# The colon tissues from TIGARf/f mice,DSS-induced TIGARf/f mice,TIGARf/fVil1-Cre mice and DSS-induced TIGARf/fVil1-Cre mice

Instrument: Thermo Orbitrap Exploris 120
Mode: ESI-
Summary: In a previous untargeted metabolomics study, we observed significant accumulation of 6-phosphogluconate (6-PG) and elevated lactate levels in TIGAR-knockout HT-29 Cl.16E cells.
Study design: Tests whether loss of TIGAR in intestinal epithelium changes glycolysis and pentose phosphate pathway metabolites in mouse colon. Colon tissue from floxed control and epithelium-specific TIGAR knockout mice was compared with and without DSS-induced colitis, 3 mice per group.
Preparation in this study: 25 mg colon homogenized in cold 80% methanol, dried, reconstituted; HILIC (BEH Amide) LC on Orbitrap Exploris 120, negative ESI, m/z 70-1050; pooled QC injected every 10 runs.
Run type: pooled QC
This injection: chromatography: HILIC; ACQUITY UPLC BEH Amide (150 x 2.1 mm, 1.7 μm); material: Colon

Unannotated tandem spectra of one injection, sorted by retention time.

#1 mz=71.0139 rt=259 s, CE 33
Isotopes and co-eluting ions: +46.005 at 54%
# ProductMz	int [%]
71.0138	100

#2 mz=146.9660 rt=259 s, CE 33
# ProductMz	int [%]
61.9884	100
146.9660	12

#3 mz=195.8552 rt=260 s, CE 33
# ProductMz	int [%]
61.9883	100
195.8552	31

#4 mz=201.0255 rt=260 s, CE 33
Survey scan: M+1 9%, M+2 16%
# ProductMz	int [%]
59.0138	100
61.9884	20
157.0360	5
201.0254	61

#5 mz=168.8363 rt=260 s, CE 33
# ProductMz	int [%]
138.8887	1
168.8363	100

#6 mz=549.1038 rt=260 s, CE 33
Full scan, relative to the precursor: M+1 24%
# ProductMz	int [%]
61.0122	4
91.9898	3
121.0294	42
162.9552	4
165.0191	21
201.0707	7
202.0788	100
203.0864	49
230.7988	3
340.9921	3
549.1034	60

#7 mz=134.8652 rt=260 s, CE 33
# ProductMz	int [%]
66.0097	6
93.0208	4
99.9259	2
108.0316	4
134.8654	100

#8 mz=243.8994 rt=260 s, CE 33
# ProductMz	int [%]
59.0139	13
61.9884	100
197.9068	25
202.0788	48
203.0864	26
243.8994	68

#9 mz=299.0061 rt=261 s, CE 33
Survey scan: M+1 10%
# ProductMz	int [%]
59.0139	44
174.9926	14
202.0788	42
203.0866	21
217.0031	100

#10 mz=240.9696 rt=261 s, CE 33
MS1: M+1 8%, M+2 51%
# ProductMz	int [%]
59.0138	100
61.9885	5
196.9796	7
197.1544	4
202.0788	44
203.0858	21
240.9693	28

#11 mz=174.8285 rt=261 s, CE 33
# ProductMz	int [%]
59.0138	1
125.9012	1
174.8284	100

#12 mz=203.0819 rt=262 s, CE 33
# ProductMz	int [%]
59.0138	100
61.9883	30
118.8599	4
143.9275	4
159.0320	7
174.9930	14

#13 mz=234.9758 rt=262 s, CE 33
# ProductMz	int [%]
59.0138	100
131.9724	6
175.9625	5
190.9858	5
202.0788	20
203.0864	9
234.9759	30

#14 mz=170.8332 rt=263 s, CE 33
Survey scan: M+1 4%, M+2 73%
# ProductMz	int [%]
170.8333	100

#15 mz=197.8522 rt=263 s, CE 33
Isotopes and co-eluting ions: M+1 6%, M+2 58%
# ProductMz	int [%]
61.9884	100
197.8522	33

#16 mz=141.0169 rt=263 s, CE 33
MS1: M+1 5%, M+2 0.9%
# ProductMz	int [%]
59.0138	100
141.0171	9

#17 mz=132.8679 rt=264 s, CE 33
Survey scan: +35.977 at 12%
# ProductMz	int [%]
132.8337	1
132.8679	100
132.8986	3
133.0156	1
133.0272	3
133.0397	4

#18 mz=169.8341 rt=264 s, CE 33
# ProductMz	int [%]
85.0042	4
132.8680	34
134.8655	100
169.8340	80

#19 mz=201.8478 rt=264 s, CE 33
# ProductMz	int [%]
59.0138	22
61.9884	100
201.8479	36

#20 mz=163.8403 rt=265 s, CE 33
# ProductMz	int [%]
66.0095	3
101.8789	3
121.8583	2
163.8402	100

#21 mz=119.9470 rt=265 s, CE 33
# ProductMz	int [%]
61.9883	100
66.0097	14
93.0206	94
119.9468	20

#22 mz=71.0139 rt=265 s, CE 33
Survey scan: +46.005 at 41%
# ProductMz	int [%]
67.4531	4
71.0139	100

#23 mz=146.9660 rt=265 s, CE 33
# ProductMz	int [%]
61.9883	100
146.9659	12

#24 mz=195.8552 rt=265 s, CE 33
# ProductMz	int [%]
61.9884	100
195.8553	31

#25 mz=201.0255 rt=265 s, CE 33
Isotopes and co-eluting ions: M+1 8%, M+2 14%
# ProductMz	int [%]
59.0138	100
61.9883	21
157.0351	5
201.0253	57

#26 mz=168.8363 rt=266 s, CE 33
# ProductMz	int [%]
87.0086	1
117.8963	1
125.1262	1
168.8362	100

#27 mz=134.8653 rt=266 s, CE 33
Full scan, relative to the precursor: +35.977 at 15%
# ProductMz	int [%]
65.0144	1
66.0098	6
93.0207	4
99.9260	2
108.0314	4
134.8654	100

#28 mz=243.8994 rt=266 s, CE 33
# ProductMz	int [%]
59.0138	14
61.9884	100
197.9066	25
201.0720	3
202.0788	61
203.0865	36
243.8992	66

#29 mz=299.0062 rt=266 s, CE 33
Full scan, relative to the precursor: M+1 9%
# ProductMz	int [%]
59.0138	42
174.9925	15
202.0788	44
203.0871	23
217.0030	100

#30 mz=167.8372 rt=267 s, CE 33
# ProductMz	int [%]
132.8679	100
167.8359	73

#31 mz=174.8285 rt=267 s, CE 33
# ProductMz	int [%]
59.0138	2
96.1129	1
174.8284	100

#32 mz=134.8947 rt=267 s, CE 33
# ProductMz	int [%]
66.0097	10
92.0255	1
93.0205	6
99.9256	4
108.0315	6
134.8943	100

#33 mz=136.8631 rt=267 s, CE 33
# ProductMz	int [%]
66.0097	1
93.0349	1
94.9804	2
99.9259	1
136.8629	100

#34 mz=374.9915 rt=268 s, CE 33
# ProductMz	int [%]
59.0139	35
174.9926	17
202.0788	100
202.1034	4
203.0865	49
217.0030	72
374.9915	50

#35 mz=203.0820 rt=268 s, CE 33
# ProductMz	int [%]
59.0138	100
61.9883	21
158.8701	4
159.0328	5
160.9764	6
174.9929	15
194.7971	4
201.0704	9

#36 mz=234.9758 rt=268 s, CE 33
# ProductMz	int [%]
59.0138	100
87.9829	3
131.9725	5
175.9626	5
190.9864	4
202.0788	26
203.0863	12
234.9759	31

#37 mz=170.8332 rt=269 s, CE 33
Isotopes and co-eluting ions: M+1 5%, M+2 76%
# ProductMz	int [%]
170.8333	100
170.8912	1

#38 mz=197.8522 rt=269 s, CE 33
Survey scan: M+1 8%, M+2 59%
# ProductMz	int [%]
61.9884	100
197.8523	35

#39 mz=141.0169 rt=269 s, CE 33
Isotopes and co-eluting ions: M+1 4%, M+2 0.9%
# ProductMz	int [%]
59.0139	100
141.0171	10

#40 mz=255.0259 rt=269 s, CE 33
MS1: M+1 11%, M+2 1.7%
# ProductMz	int [%]
65.9982	2
105.0221	2
118.0298	3
119.0256	2
120.0093	2
146.0247	15
148.0402	2
153.0313	2
162.0195	3
163.0279	2
164.0353	10
176.0227	26
201.0709	2
202.0788	47
203.0863	19
208.0250	13
219.8455	5
255.0258	100

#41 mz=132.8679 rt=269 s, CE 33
# ProductMz	int [%]
132.8334	1
132.8679	100
132.8996	5
133.0157	1
133.0270	2
133.0395	2
133.0515	1

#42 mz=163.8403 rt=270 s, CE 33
# ProductMz	int [%]
66.0097	1
163.8403	100

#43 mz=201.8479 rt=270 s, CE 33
# ProductMz	int [%]
59.0139	30
60.0173	4
61.9884	100
164.8370	7
201.8479	34

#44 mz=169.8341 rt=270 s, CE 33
# ProductMz	int [%]
132.8680	29
134.8655	100
169.8341	69

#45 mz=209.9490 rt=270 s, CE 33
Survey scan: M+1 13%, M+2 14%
# ProductMz	int [%]
61.9882	100
152.0020	4
209.9485	91

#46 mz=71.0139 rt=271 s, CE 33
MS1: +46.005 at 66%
# ProductMz	int [%]
71.0140	100

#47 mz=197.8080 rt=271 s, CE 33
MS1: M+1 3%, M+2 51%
# ProductMz	int [%]
61.9884	10
160.8422	25
162.8392	66
197.8081	100

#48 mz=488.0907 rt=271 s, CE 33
# ProductMz	int [%]
75.8875	8
97.0404	18
183.0793	8
200.0496	24
202.0788	100
203.0856	53
224.0676	23
227.0680	24
261.0548	24
293.0280	14
488.0915	38

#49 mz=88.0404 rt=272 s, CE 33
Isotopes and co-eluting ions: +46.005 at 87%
# ProductMz	int [%]
85.3283	44
88.0406	100

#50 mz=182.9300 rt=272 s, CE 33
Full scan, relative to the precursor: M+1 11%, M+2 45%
# ProductMz	int [%]
61.9883	100
182.9300	92

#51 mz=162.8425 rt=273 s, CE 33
# ProductMz	int [%]
77.9499	1
98.9900	1
127.8736	1
162.8413	100

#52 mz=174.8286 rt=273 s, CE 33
# ProductMz	int [%]
52.0591	1
154.9482	1
156.9435	1
174.8284	100

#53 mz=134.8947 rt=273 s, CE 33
# ProductMz	int [%]
66.0098	1
93.0206	1
99.9258	3
108.0316	1
134.8946	100

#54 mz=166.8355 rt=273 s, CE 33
# ProductMz	int [%]
68.9958	2
148.9734	1
166.8356	100

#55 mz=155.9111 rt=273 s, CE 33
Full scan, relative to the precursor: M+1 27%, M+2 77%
# ProductMz	int [%]
61.9883	83
155.9111	100

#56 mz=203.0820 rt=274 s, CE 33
# ProductMz	int [%]
59.0140	58
62.0033	10
144.8702	36
160.9769	12
165.8375	100
167.8344	92
193.9668	11
201.0720	12

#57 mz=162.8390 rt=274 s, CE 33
# ProductMz	int [%]
96.0951	1
118.9923	1
162.8410	100

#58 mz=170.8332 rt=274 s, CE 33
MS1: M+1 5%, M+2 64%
# ProductMz	int [%]
64.9905	1
128.9004	2
170.8331	100

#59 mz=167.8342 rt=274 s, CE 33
# ProductMz	int [%]
95.9667	1
110.0757	1
132.8680	18
167.8347	100

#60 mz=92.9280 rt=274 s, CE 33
# ProductMz	int [%]
64.0069	1
65.0146	11
65.9985	1
66.0098	5
92.9281	100
